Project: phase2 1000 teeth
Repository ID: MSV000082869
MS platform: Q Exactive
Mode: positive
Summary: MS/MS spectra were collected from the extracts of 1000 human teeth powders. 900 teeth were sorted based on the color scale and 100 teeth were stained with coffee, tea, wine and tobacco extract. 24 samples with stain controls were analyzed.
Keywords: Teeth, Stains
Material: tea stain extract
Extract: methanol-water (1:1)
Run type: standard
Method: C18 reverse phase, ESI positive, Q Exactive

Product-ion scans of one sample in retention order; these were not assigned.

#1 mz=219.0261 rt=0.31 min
++++ over 60%: 219.0263
++ 5 to 25%: 160.0968, 147.0139, 119.0189, 94.9294
+ up to 5%: 177.0232, 166.9816, 159.0123, 131.9606, 129.0035

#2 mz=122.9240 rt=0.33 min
++++ over 60%: 100.0241
+++ 25 to 60%: 118.0347
++ 5 to 25%: 122.9242, 119.0187, 95.0602, 82.0137
+ up to 5%: 120.0197, 111.0286, 109.0282, 108.0682, 102.0233, 101.0081, 97.0281, 96.0442, 94.9294, 88.0265, 85.0283, 81.0336, 81.0184, 77.0084

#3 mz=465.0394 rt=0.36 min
++++ over 60%: 381.0789
++ 5 to 25%: 419.0351, 166.9505, 148.9400, 136.9399, 122.9243
+ up to 5%: 361.0036, 256.9822, 253.0178, 235.0452, 196.9607, 186.9165, 123.0548, 94.9293

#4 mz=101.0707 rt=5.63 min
++++ over 60%: 101.0709
+ up to 5%: 82.0356

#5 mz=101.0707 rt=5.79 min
++++ over 60%: 101.0708
+ up to 5%: 83.0491, 75.9205

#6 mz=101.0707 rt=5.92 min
++++ over 60%: 101.0708
+ up to 5%: 83.0489

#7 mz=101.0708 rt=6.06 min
++++ over 60%: 101.0708
+++ 25 to 60%: 101.0789
++ 5 to 25%: 101.1151, 101.0346
+ up to 5%: 101.0231

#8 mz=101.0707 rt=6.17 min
++++ over 60%: 101.0708
+ up to 5%: 83.0491

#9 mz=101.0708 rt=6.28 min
++++ over 60%: 101.0708
++ 5 to 25%: 83.0493

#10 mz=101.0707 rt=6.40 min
++++ over 60%: 101.0709
++ 5 to 25%: 83.0491

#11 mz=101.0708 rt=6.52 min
++++ over 60%: 101.0708
+ up to 5%: 83.0490

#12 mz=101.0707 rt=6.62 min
++++ over 60%: 101.0709
+ up to 5%: 84.0525, 77.8988

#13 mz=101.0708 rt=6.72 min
++++ over 60%: 101.0708
+ up to 5%: 96.1276

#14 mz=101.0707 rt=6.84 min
++++ over 60%: 101.0709
+ up to 5%: 84.0446

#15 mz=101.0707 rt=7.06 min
++++ over 60%: 101.0708
+ up to 5%: 84.0444

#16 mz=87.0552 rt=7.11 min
++++ over 60%: 87.0552
++ 5 to 25%: 87.0997, 87.0918, 87.0630
+ up to 5%: 86.9088

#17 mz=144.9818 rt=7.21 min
++++ over 60%: 121.9658
++ 5 to 25%: 144.9818, 103.9553, 100.1118
+ up to 5%: 128.0703

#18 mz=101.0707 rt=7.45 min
++++ over 60%: 101.0708
+ up to 5%: 84.0887

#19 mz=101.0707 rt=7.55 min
++++ over 60%: 101.0708
+ up to 5%: 92.0525, 84.0888

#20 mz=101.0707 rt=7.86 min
++++ over 60%: 101.0708
+ up to 5%: 80.4001

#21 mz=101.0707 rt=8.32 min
++++ over 60%: 101.0708
++ 5 to 25%: 101.1153, 101.0788
+ up to 5%: 101.1090

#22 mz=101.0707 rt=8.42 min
++++ over 60%: 101.0708
++ 5 to 25%: 101.1154, 101.0786
+ up to 5%: 101.1089

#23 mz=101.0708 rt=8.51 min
++++ over 60%: 101.0708
++ 5 to 25%: 101.1152, 101.0787
+ up to 5%: 100.3433

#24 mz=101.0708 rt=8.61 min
++++ over 60%: 101.0709
+ up to 5%: 84.0450

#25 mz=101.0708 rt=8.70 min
++++ over 60%: 101.0709
+ up to 5%: 76.3623

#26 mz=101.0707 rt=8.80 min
++++ over 60%: 101.0709
++ 5 to 25%: 101.1153, 101.0789
+ up to 5%: 100.3095

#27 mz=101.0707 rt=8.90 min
++++ over 60%: 101.0709
+ up to 5%: 87.5127

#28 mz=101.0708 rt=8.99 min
++++ over 60%: 101.0709
+ up to 5%: 83.3189

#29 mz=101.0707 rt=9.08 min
++++ over 60%: 101.0708
++ 5 to 25%: 101.1153, 101.0787
+ up to 5%: 101.1079

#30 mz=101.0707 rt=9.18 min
++++ over 60%: 101.0708
++ 5 to 25%: 101.1152, 101.0788
+ up to 5%: 101.1070, 101.0344
